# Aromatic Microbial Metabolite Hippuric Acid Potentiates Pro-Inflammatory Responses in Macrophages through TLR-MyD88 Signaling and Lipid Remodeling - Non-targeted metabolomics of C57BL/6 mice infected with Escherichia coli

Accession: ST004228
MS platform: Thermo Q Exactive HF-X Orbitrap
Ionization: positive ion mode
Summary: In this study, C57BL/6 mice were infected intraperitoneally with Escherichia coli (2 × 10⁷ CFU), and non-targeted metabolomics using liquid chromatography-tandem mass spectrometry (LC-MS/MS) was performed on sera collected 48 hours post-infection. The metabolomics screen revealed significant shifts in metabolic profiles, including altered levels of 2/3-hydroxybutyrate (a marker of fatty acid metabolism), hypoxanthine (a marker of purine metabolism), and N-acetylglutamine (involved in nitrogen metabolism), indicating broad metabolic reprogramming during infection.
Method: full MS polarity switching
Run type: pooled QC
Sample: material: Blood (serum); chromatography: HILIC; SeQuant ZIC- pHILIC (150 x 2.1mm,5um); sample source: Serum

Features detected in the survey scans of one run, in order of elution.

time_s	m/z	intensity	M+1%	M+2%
671	206.1524	1.0e6	32	-
673	528.9001	4.6e6	4	-
673	199.9876	1.1e6	-	-
673	168.9901	8.3e5	-	-
673	354.9398	7.5e5	-	-
673	337.9349	4.1e5	-	-
673	186.0166	3.3e5	-	-
674	704.8642	1.1e6	-	-
674	188.1160	8.6e5	22	-
674	369.9622	7.8e5	-	-
675	158.9610	2.7e6	-	-
675	176.9678	1.3e6	-	-
675	98.9845	1.2e6	-	-
675	248.0220	3.2e5	-	-
675	714.8946	3.0e5	-	-
676	58.0654	8.7e5	-	-
676	338.3421	4.6e5	-	-
676	88.2325	3.3e5	-	-
676	176.9521	3.3e5	-	-
676	536.8859	3.2e5	-	-
677	60.0811	1.3e6	-	-
677	353.9390	7.1e5	-	-
677	239.9675	6.2e5	-	-
677	193.9934	4.5e5	-	-
677	164.0673	3.2e5	-	-
678	105.1042	1.1e6	-	-
678	212.0911	9.3e5	-	-
678	176.9673	8.8e5	-	-
678	193.9947	8.1e5	-	-
680	135.1018	5.9e6	-	-
680	69.1375	9.0e5	-	-
680	59.0732	5.9e5	-	-
680	66.1156	4.4e5	-	-
680	194.0047	3.0e5	-	-
682	60.0811	2.4e6	-	-
682	163.0757	5.3e5	-	-
683	205.1550	5.0e5	-	-
683	314.9444	3.2e5	-	-
684	88.0759	6.3e6	-	-
684	131.1182	2.6e6	-	-
684	176.9673	1.0e6	-	-
684	113.1734	8.9e5	-	-
684	714.8104	4.9e5	-	-
684	68.1296	2.9e5	-	-
684	176.9907	2.8e5	-	-
685	113.1660	1.9e6	-	-
685	113.1616	1.8e6	-	-
685	112.1575	1.7e6	-	-
685	113.1613	1.7e6	-	-
685	113.1670	9.3e5	-	-
685	104.4167	5.2e5	-	-
685	113.1533	4.9e5	-	-
685	103.7990	4.1e5	-	-
685	281.9949	3.6e5	-	-
685	726.8460	3.4e5	-	-
685	282.9917	3.1e5	-	-
685	537.1665	2.8e5	-	-
685	86.0966	2.7e5	-	-
686	104.0980	1.2e6	-	-
686	113.1564	5.3e5	-	-
686	113.1710	4.6e5	-	-
687	58.0655	2.1e6	-	-
687	104.1104	1.2e6	-	-
687	104.1001	4.1e5	-	-
688	104.1007	1.1e6	-	-
688	315.9423	3.8e5	-	-
688	92.0709	3.2e5	-	-
689	104.1094	3.6e6	-	-
689	212.1010	6.3e5	-	-
691	59.0607	5.5e6	-	-
691	176.9676	1.1e6	-	-
692	714.5589	3.3e5	-	-
693	265.1121	1.3e6	13	-
693	132.1022	5.4e5	-	-
693	171.1496	2.7e5	-	-
694	714.7265	4.2e5	-	-
694	194.0029	3.7e5	-	-
695	122.0716	5.3e5	-	-
695	90.0916	5.2e5	-	-
698	74.0966	1.9e6	-	-
700	193.9930	3.7e5	-	-
701	135.1019	6.1e6	-	-
701	152.1285	2.4e6	-	-
702	186.1605	4.5e5	-	-
702	221.1501	3.5e5	-	-
703	109.1015	1.1e6	-	-
704	91.0545	2.0e6	-	-
704	308.0916	8.1e5	-	-
704	728.8093	4.2e5	-	-
704	249.1854	3.6e5	-	-
704	194.0036	2.8e5	-	-
705	59.0607	5.9e6	-	-
706	175.1447	4.8e6	8	-
709	194.0851	6.8e6	-	-
709	61.0400	1.9e6	-	-
709	309.1661	3.9e5	-	-
709	176.9776	3.7e5	-	-
710	172.1337	2.6e6	-	-
712	151.6260	1.2e6	-	-
712	327.0086	5.9e5	-	-
713	203.1509	6.4e6	-	-
714	256.1660	3.5e5	-	-
716	147.1132	2.7e6	6	-
718	151.0969	1.8e6	-	-
721	195.1232	1.6e6	-	-
721	212.0899	7.7e5	-	-
721	176.9673	6.7e5	-	-
723	212.0905	5.8e5	-	-
723	204.1480	2.8e5	-	-
724	193.9932	2.8e5	-	-
725	162.1641	2.0e6	16	-
725	357.2501	1.7e6	15	-
727	194.0850	6.5e6	-	-
727	59.0607	5.9e6	-	-
727	179.1289	1.5e6	21	-
728	212.0908	6.3e5	-	-
729	172.1336	2.5e6	-	-
729	273.1483	2.9e5	-	-
730	170.0928	4.2e6	-	-
734	88.0759	5.5e6	-	-
734	172.1336	2.4e6	-	-
734	109.0764	5.0e5	-	-
734	164.1285	3.0e5	-	-
736	151.0969	1.7e6	-	-
736	158.9611	1.2e6	-	-
738	141.1138	1.7e6	-	-
739	130.0866	1.6e6	-	-
740	126.1029	1.8e6	8	-
741	88.0759	5.9e6	-	-
741	84.0810	6.8e5	-	-
742	59.0607	5.8e6	-	-
742	172.1336	2.6e6	-	-
742	61.0400	1.8e6	-	-
742	100.1123	3.8e5	-	-
744	276.1963	9.2e5	-	-
744	194.0035	2.7e5	-	-
745	195.1232	1.5e6	-	-
745	156.0771	9.7e5	-	-
749	88.0759	5.8e6	-	-
750	61.0400	1.9e6	-	-
751	172.1335	2.5e6	-	-
754	217.1075	4.0e6	10	-
754	279.1596	2.8e6	-	-
754	124.0972	1.6e6	-	-
754	173.0813	1.2e6	-	-
754	176.9675	5.1e5	-	-
754	203.0934	2.8e5	-	-
755	158.9611	1.2e6	-	-
755	404.1757	1.1e6	25	-
755	212.0899	7.1e5	-	-
756	219.9947	2.9e5	-	-
757	202.5916	1.5e6	-	-
758	194.0785	6.7e5	22	-
759	152.1285	2.7e6	-	-
759	191.1395	2.5e6	7	-
759	552.8459	1.0e6	-	-
759	236.9385	3.3e5	-	-
762	59.0607	6.1e6	-	-
763	194.0850	7.1e6	-	-
763	118.0866	6.5e6	-	-
763	195.1232	1.3e6	-	-
764	156.0772	4.7e6	-	-
764	172.1336	2.8e6	-	-
764	86.0967	6.4e5	-	-
767	124.0873	1.7e6	8	-
768	194.0850	7.0e6	-	-
768	172.1336	2.7e6	-	-
768	176.9681	4.7e5	-	-
769	115.0869	2.1e6	-	-
771	61.0400	1.9e6	-	-
771	72.0810	1.8e6	-	-
771	70.0654	4.9e5	-	-
775	122.0815	7.3e6	-	-
775	246.1817	5.9e6	13	-
775	189.1351	1.3e6	-	-
776	137.0713	1.8e6	-	-
776	123.5946	6.3e5	-	-
779	88.0760	5.7e6	-	-
779	72.0810	2.1e6	7	-
780	61.0400	1.9e6	-	-
780	84.0810	5.8e5	-	-
781	176.9672	5.6e5	-	-
782	189.1350	2.1e6	7	-
782	110.0716	2.0e6	-	-
782	130.0866	1.4e6	6	-
783	194.0850	6.7e6	-	-
783	59.0607	5.2e6	-	-
784	176.9770	3.2e5	-	-
785	165.0884	2.2e6	-	-
785	195.1232	1.3e6	-	-
786	212.0907	6.8e5	-	-
789	152.1285	3.0e6	-	-
789	260.1722	1.9e6	14	-
789	394.8920	6.5e5	-	-
792	61.0400	1.9e6	-	-
793	152.1285	2.8e6	-	-
794	198.9536	3.4e6	-	-
794	550.8821	8.3e5	-	-
795	194.0851	7.3e6	-	-
795	118.0866	6.2e6	-	-
